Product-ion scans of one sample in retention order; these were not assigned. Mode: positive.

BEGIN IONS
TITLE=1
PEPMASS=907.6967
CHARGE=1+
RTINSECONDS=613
95.085 2
109.100 1
611.467 2
627.459 100
628.462 19
907.700 69
END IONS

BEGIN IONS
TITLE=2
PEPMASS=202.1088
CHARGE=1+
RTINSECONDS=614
63.897 5
63.901 2
68.050 2
69.045 1
79.029 6
93.045 5
95.061 3
102.092 4
114.956 2
119.060 4
120.056 16
121.064 5
134.071 5
145.101 2
160.087 1
161.082 100
162.088 5
175.097 3
179.093 5
202.109 16
END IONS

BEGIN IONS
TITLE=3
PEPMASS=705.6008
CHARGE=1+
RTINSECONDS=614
95.086 1
109.102 1
165.091 1
176.929 1
198.206 1
219.259 1
320.222 1
332.318 1
406.918 1
495.265 2
641.022 1
705.601 100
END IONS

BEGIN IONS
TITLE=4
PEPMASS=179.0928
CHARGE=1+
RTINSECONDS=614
56.014 55
56.050 3
68.050 8
69.045 3
83.061 3
95.061 28
96.056 5
97.040 33
97.076 6
109.076 4
110.071 16
111.079 4
111.092 5
112.087 6
120.056 8
121.076 5
122.071 4
134.956 3
136.087 20
137.082 100
137.106 6
138.087 3
138.102 17
155.974 5
157.006 3
161.082 8
162.103 9
179.093 21
END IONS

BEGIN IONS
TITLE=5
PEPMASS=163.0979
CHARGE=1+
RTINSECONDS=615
54.035 83
56.050 2
63.902 2
63.906 3
68.050 3
71.941 2
72.938 6
80.037 5
81.045 66
82.053 4
90.948 2
95.061 12
97.076 5
107.061 2
107.085 2
110.072 2
112.967 4
113.964 21
120.056 2
121.064 10
121.076 6
122.071 100
123.080 5
131.974 5
136.087 54
140.082 5
146.071 4
163.098 99
END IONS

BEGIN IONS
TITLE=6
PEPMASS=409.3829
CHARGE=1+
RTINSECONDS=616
57.071 9
69.070 22
81.070 62
83.086 11
93.070 10
95.086 100
107.086 24
109.101 55
111.117 9
119.086 10
121.101 34
123.117 38
133.101 13
135.117 26
137.132 73
147.117 12
149.132 28
161.132 11
163.148 13
175.148 13
177.164 11
189.163 10
191.180 9
203.179 11
231.211 22
257.226 9
259.241 9
271.241 11
END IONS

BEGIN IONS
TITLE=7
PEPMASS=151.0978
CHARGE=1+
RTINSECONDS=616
56.050 2
59.061 2
67.030 9
68.033 4
68.050 9
69.045 10
70.066 2
81.045 2
82.066 5
83.061 7
84.056 6
85.077 2
93.045 3
94.066 2
95.061 4
97.076 3
107.061 3
108.056 2
109.076 14
110.072 48
111.079 83
122.071 4
123.092 4
124.087 16
133.076 2
134.071 12
135.092 3
151.098 100
END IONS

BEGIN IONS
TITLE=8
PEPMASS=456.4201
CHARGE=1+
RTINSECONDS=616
57.071 3
60.045 14
67.055 2
69.070 3
70.066 4
71.086 3
81.070 23
83.086 3
85.102 3
93.070 5
95.086 7
97.101 3
105.070 2
107.086 4
109.101 5
111.117 3
121.101 4
123.117 2
133.101 3
135.117 4
147.116 4
149.132 2
159.117 2
161.133 3
320.794 3
397.383 3
438.410 3
456.420 100
END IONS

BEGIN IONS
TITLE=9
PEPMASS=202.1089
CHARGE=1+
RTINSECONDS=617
68.050 2
79.030 6
93.045 6
95.061 3
96.045 2
102.092 3
107.061 2
119.060 2
120.056 18
121.064 5
134.071 5
135.066 2
145.101 2
159.117 2
161.082 100
162.089 6
175.097 4
179.093 5
202.109 19
END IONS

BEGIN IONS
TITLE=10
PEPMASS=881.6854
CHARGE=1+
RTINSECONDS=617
81.070 1
95.086 3
109.101 2
121.101 1
489.392 8
599.429 6
600.431 10
601.443 100
602.447 17
769.627 6
770.631 2
881.695 71
END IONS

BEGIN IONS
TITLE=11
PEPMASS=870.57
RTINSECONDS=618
69.070 2
459.217 18
460.224 8
461.232 4
487.258 1
491.245 2
492.251 4
505.220 3
519.239 10
520.244 3
531.239 8
532.245 5
533.255 100
534.259 2
547.269 1
560.241 3
565.282 2
575.266 2
577.244 3
591.259 4
592.268 35
593.275 60
END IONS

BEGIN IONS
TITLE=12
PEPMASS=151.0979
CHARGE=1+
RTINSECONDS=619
56.050 2
58.066 2
59.061 2
64.092 3
67.030 9
68.033 4
68.050 10
69.045 8
81.045 2
82.066 5
83.061 8
84.056 7
93.045 4
94.066 2
95.061 4
97.076 3
107.061 2
108.056 2
109.076 14
110.072 48
111.079 84
122.072 3
123.092 4
124.087 16
133.076 2
134.071 12
135.092 3
151.098 100
END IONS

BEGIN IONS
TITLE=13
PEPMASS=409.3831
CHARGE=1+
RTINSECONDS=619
67.055 10
69.070 16
81.070 60
83.086 12
93.070 12
95.086 100
105.070 10
107.086 23
109.101 53
119.085 10
121.101 29
123.117 36
133.101 15
135.117 33
137.133 74
147.116 12
149.132 27
161.132 12
163.148 13
175.148 11
189.164 11
191.179 9
203.180 13
208.883 8
217.195 8
308.807 18
314.817 11
318.792 9
END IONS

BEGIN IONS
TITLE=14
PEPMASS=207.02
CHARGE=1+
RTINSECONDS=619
56.050 1
68.050 2
95.061 3
97.077 2
110.072 2
112.087 2
115.964 100
116.973 3
122.071 2
124.087 1
133.975 21
136.087 1
137.082 13
138.103 1
142.975 2
148.087 2
150.103 1
156.991 2
161.082 2
164.093 2
165.113 4
165.991 2
179.093 3
184.002 3
189.114 2
END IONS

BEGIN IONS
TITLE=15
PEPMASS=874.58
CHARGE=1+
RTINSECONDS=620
69.071 4
83.086 2
459.218 6
460.221 15
461.225 15
462.234 8
463.240 3
492.248 3
493.254 5
494.256 3
519.234 3
520.242 5
521.245 5
522.252 3
533.254 37
534.257 100
535.260 96
536.264 20
561.245 2
562.248 3
566.277 2
578.250 2
579.249 2
592.266 6
593.272 38
594.277 79
595.281 64
596.283 14
END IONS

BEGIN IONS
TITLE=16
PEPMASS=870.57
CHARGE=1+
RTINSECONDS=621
69.070 1
459.218 19
460.224 9
461.232 4
473.237 1
487.258 1
491.245 2
492.252 4
503.246 1
505.218 3
517.219 1
519.239 11
520.244 3
531.239 9
532.245 5
533.255 100
534.258 2
547.268 1
560.241 3
565.282 2
575.266 2
577.245 4
591.260 4
592.268 35
593.276 55
END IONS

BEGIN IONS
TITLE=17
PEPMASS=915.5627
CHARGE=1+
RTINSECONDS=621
69.071 10
83.086 5
475.209 13
476.219 9
477.225 7
503.242 8
519.238 3
531.240 33
532.244 10
533.256 5
535.236 17
536.239 3
547.232 6
548.242 13
549.250 100
550.253 20
563.258 3
577.244 66
578.249 12
591.260 23
592.269 9
593.267 3
607.256 10
608.263 22
609.270 64
610.274 13
637.264 23
638.268 6
END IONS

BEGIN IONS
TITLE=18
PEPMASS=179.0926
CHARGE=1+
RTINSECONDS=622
56.014 65
56.050 4
68.050 8
70.066 3
83.061 3
95.061 27
96.056 6
97.040 38
97.076 8
109.076 4
110.072 13
111.080 3
111.092 4
112.087 5
120.056 4
121.076 4
122.071 5
134.956 3
136.087 17
137.082 100
137.105 5
137.964 3
138.102 14
155.975 8
157.006 4
161.082 7
162.102 9
179.093 23
END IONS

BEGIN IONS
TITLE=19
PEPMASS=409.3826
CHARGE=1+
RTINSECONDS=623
67.055 10
69.071 19
81.070 61
83.086 12
93.070 13
95.086 100
107.086 22
109.102 65
119.086 12
121.101 35
123.117 35
133.101 12
135.117 27
137.133 58
147.117 13
149.133 28
161.133 11
163.148 15
175.148 12
189.164 12
191.180 15
203.180 13
217.195 9
231.212 11
308.808 16
314.816 13
318.793 9
409.381 11
END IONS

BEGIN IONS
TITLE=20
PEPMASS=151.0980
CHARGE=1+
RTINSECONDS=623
56.050 3
58.066 2
59.061 2
67.030 12
68.033 5
68.050 11
69.045 10
70.066 2
81.045 2
82.066 4
83.061 9
84.056 7
85.077 2
93.045 3
94.066 2
95.061 4
97.077 3
107.061 3
108.056 2
109.077 13
110.072 47
111.080 85
122.072 4
123.092 3
124.087 16
134.072 11
135.092 3
151.098 100
END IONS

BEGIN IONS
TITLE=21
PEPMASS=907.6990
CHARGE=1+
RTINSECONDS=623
553.224 4
627.460 100
628.464 17
907.701 77
END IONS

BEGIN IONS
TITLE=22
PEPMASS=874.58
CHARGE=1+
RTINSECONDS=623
69.070 3
459.218 6
460.221 16
461.226 17
462.232 8
463.239 3
492.252 3
493.254 5
494.260 3
506.218 2
519.232 2
520.242 6
521.244 5
522.252 3
533.254 35
534.258 100
535.261 92
536.263 19
562.250 2
566.292 3
567.289 3
578.249 2
579.248 2
592.268 7
593.272 38
594.277 81
595.281 66
596.284 16
END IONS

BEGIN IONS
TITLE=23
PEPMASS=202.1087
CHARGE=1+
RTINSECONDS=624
68.050 2
79.030 5
93.045 6
95.061 3
96.045 1
102.092 3
107.060 1
108.056 2
111.055 1
114.957 1
119.061 3
120.056 17
121.064 4
134.071 5
149.082 2
161.082 100
162.088 4
175.097 3
179.093 6
202.109 14
END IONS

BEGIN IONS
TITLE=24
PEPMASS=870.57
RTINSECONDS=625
69.070 1
459.217 21
460.224 8
461.233 4
487.247 1
491.244 2
492.252 5
505.218 3
519.239 11
520.245 3
531.239 9
532.245 6
533.255 100
534.258 2
547.270 1
560.241 3
565.281 2
575.266 2
577.245 4
591.260 4
592.268 35
593.276 55
END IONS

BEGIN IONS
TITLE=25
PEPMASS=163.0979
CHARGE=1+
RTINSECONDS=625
54.035 87
56.050 2
63.900 7
68.050 2
71.941 2
72.938 6
80.037 5
81.045 69
82.053 3
83.061 3
90.948 2
95.061 12
97.076 4
107.061 3
110.072 2
112.967 3
113.964 22
120.056 2
121.064 6
121.076 5
122.071 98
123.080 7
131.974 4
135.067 2
136.087 50
140.082 5
146.071 4
163.098 100
END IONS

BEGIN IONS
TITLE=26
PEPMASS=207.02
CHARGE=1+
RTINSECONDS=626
95.061 4
97.076 1
110.071 3
111.092 2
112.087 2
115.964 100
116.972 3
123.092 1
124.087 1
133.975 19
137.082 15
142.975 3
148.086 2
150.103 2
156.991 2
161.082 2
165.077 2
165.113 4
165.991 1
179.093 2
184.001 3
189.114 3
END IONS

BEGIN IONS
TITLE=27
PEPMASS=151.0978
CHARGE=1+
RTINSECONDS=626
56.050 2
58.066 2
59.061 2
67.030 8
68.033 5
68.050 10
69.045 10
81.045 2
82.065 5
83.061 9
84.056 6
85.076 3
93.045 3
95.061 3
97.076 4
107.061 3
108.056 1
109.076 14
110.072 46
111.079 85
112.083 1
122.071 4
123.092 4
124.087 16
133.076 2
134.071 11
135.092 2
151.098 100
END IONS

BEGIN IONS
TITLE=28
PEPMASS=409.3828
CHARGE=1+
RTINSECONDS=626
57.071 9
67.055 9
69.070 17
81.070 68
83.086 14
93.070 11
95.086 100
105.070 9
107.086 27
109.101 60
119.086 10
121.101 29
123.117 34
133.101 15
135.117 36
137.132 66
147.117 14
149.132 31
161.132 17
163.148 11
175.148 12
189.164 10
191.179 9
203.180 10
229.195 9
257.226 10
308.807 19
314.819 18
END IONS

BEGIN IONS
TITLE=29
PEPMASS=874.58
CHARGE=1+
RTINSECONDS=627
69.070 4
83.086 2
165.091 2
311.295 4
459.217 5
460.220 17
461.227 19
462.234 10
463.237 4
492.249 3
493.252 4
506.220 3
520.239 6
521.244 6
522.247 3
532.242 2
533.255 39
534.258 100
535.261 96
536.265 20
562.245 3
567.285 2
579.255 3
592.263 6
593.273 39
594.278 77
595.282 73
596.284 16
END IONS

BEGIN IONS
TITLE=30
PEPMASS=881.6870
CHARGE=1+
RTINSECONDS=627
489.392 10
490.395 2
599.430 2
600.429 3
601.444 100
602.448 20
END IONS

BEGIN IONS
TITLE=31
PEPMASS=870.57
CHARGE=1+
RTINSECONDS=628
69.071 2
83.085 1
459.217 21
460.224 10
461.230 4
473.231 1
487.248 1
491.245 3
492.250 5
503.243 1
505.218 3
519.238 12
520.244 4
531.239 12
532.245 7
533.254 100
534.256 3
549.251 1
560.242 3
565.282 2
575.260 1
577.244 4
591.260 6
592.268 36
593.275 59
END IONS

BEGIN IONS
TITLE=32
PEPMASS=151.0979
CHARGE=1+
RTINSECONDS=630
56.050 2
59.061 3
63.953 3
67.030 9
68.033 4
68.050 10
69.045 10
81.045 2
82.066 4
83.061 7
84.056 6
85.077 2
93.045 3
94.066 2
95.061 2
97.077 3
107.061 2
109.077 14
110.072 49
110.083 6
111.079 85
122.071 4
123.091 2
124.087 17
133.076 2
134.071 11
135.092 3
151.098 100
END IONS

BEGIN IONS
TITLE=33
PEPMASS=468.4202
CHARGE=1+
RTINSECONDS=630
58.029 10
60.045 10
67.055 19
69.071 62
70.066 12
81.070 100
83.086 10
84.081 63
86.061 10
93.070 23
95.086 53
96.081 16
105.070 11
107.086 32
108.081 9
109.101 35
110.097 9
119.086 15
121.101 21
123.117 17
133.101 12
135.117 23
147.117 11
149.133 13
150.128 9
152.143 22
220.206 10
468.422 23
END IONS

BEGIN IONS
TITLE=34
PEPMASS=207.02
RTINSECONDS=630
56.050 1
68.050 1
95.061 4
97.076 2
109.076 1
110.071 1
112.087 3
115.964 100
116.972 3
122.071 1
123.092 1
124.087 1
133.975 21
137.082 15
142.975 2
148.087 3
149.082 1
156.991 2
161.083 1
164.093 1
164.119 2
165.077 3
165.114 3
165.991 2
179.093 3
184.002 4
189.113 3
END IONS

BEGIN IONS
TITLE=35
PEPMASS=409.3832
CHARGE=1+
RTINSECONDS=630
57.071 12
63.921 24
63.924 25
67.055 14
69.070 27
81.070 73
83.086 18
93.070 19
95.086 100
107.086 28
109.101 64
119.086 14
121.101 32
123.117 31
133.101 13
135.117 43
137.132 76
147.117 13
149.132 28
161.132 12
163.148 15
175.148 13
191.179 14
203.179 14
229.195 12
308.808 24
314.817 21
318.792 11
END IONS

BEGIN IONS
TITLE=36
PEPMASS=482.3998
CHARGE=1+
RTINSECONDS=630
55.055 9
57.070 6
67.055 7
69.070 54
79.055 13
81.070 100
91.055 5
93.070 28
94.065 6
95.086 31
96.081 11
105.070 6
107.086 39
108.081 13
109.101 28
110.060 5
119.085 6
121.101 22
123.117 7
124.076 15
133.101 11
135.117 20
138.092 20
147.117 6
148.112 5
149.132 6
439.843 7
482.399 16
END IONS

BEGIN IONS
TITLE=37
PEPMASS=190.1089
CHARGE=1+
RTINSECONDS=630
56.050 4
66.034 21
67.030 26
80.050 29
81.045 9
95.061 4
95.086 3
107.061 57
108.056 18
108.063 4
109.076 4
110.071 17
111.079 9
122.071 19
124.087 8
132.056 4
133.101 4
134.071 4
136.087 4
147.066 8
148.087 90
149.082 100
150.090 33
150.102 5
163.098 21
167.006 4
173.081 15
190.108 69
END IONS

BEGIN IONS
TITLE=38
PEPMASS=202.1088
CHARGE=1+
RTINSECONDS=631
68.050 3
79.030 5
92.050 2
93.045 6
95.061 3
102.092 4
107.061 2
114.956 2
119.061 4
120.056 17
121.064 4
132.967 1
134.071 6
160.086 1
161.082 100
162.088 6
175.097 3
179.093 5
202.109 16
END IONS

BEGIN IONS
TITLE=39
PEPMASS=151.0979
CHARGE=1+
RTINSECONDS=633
56.050 3
58.066 2
59.061 2
63.953 5
67.030 9
68.033 4
68.050 9
69.045 8
81.045 2
82.066 4
83.061 9
84.056 6
85.077 2
93.045 3
94.065 3
95.061 3
97.076 3
107.061 3
109.076 14
110.072 44
111.079 86
122.071 2
123.092 3
124.087 17
133.076 2
134.071 12
135.092 3
151.098 100
END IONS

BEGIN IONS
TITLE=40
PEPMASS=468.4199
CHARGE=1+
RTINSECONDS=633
55.055 6
57.070 15
60.045 7
67.055 26
69.070 68
70.066 8
81.070 100
83.086 9
84.081 64
85.065 7
89.060 6
93.070 19
95.086 48
96.081 6
105.070 7
107.086 26
109.102 34
119.086 9
121.101 20
123.117 8
126.092 8
133.101 8
135.117 22
147.117 9
149.132 8
152.143 16
161.132 7
468.415 17
END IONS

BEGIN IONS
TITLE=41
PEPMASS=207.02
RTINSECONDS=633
56.050 1
63.922 4
63.926 6
95.061 3
110.071 1
112.087 1
115.964 100
116.972 4
123.092 1
124.087 2
133.975 20
137.082 16
142.975 2
148.087 3
150.103 1
161.082 3
164.093 1
164.119 1
165.077 1
165.113 3
179.092 3
184.002 3
189.113 3
END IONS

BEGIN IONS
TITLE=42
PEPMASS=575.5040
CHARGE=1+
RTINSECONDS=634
55.055 16
57.071 77
67.055 71
69.071 31
71.086 55
79.055 16
81.070 99
83.086 32
85.102 34
85.975 3
91.055 5
93.070 27
95.086 100
97.101 14
99.081 3
105.070 6
107.086 15
109.101 52
119.086 3
121.101 11
123.117 20
133.101 4
135.117 4
137.132 11
161.133 5
END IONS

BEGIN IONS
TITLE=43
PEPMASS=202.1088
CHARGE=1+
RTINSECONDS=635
62.061 2
68.050 3
79.030 5
93.045 5
95.061 3
96.045 2
102.092 3
107.061 2
114.956 3
119.061 4
120.056 19
121.064 5
134.071 5
149.082 2
160.087 1
161.082 100
162.090 4
175.098 3
179.093 6
202.109 16
END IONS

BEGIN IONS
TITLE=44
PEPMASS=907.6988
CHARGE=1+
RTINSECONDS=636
627.460 100
628.462 17
629.477 3
907.699 21
END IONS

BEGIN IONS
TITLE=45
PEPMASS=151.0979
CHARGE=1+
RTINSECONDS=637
56.050 2
58.066 2
67.030 11
68.033 6
68.050 10
69.045 12
70.066 2
81.045 2
82.066 5
83.061 8
84.056 7
85.076 3
93.045 3
95.061 3
97.076 3
107.061 3
109.076 15
110.072 49
110.083 6
111.079 88
112.083 2
122.071 4
123.092 4
124.087 16
133.076 2
134.071 11
135.092 3
151.098 100
END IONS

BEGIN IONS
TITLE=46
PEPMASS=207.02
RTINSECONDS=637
83.061 1
95.061 4
97.077 1
109.077 1
110.072 3
112.087 1
115.964 100
116.972 4
122.071 2
123.092 1
133.975 22
136.088 1
137.082 14
142.975 3
148.087 3
150.103 1
156.991 1
161.083 1
163.097 1
164.093 2
164.118 1
165.077 3
165.114 3
179.093 3
184.002 3
189.113 1
END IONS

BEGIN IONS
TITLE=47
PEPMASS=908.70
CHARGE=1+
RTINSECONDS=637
627.459 100
628.462 59
629.469 9
630.477 1
908.703 18
END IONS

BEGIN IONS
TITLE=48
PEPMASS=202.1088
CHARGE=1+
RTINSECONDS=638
68.050 3
79.030 6
93.045 6
95.061 2
102.092 4
107.061 2
114.957 3
119.060 3
120.056 18
121.064 5
134.072 5
149.082 2
160.087 2
161.082 100
162.089 5
175.098 4
179.093 5
202.109 20
END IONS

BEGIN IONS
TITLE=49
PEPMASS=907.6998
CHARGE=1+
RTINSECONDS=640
63.902 2
627.459 100
628.462 18
907.700 21
END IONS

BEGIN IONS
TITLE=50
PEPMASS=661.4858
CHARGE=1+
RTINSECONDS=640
52.926 1
57.071 1
81.070 1
107.086 1
109.101 1
133.024 1
553.576 1
661.485 100
END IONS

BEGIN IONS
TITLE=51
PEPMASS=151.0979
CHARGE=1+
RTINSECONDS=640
56.050 3
58.066 3
59.061 3
67.030 10
68.033 4
68.050 9
69.045 10
70.066 1
81.045 2
82.066 5
83.061 10
84.056 7
85.077 2
93.045 3
95.061 3
97.076 4
107.061 3
108.056 2
109.076 15
110.072 45
111.079 82
122.071 4
123.092 3
124.087 17
133.076 2
134.071 10
135.092 2
151.098 100
END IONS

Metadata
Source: Euphorbiaceae
Acquired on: Q-Exactive Plus
Preparation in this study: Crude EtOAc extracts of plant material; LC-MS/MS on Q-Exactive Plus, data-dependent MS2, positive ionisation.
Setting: New Caledonia
Method: Q-Exactive Plus, ddMS2, positive mode
Extract: ethyl acetate
Material: plant crude extract
Study: New Caledonian Euphorbiaceae part2
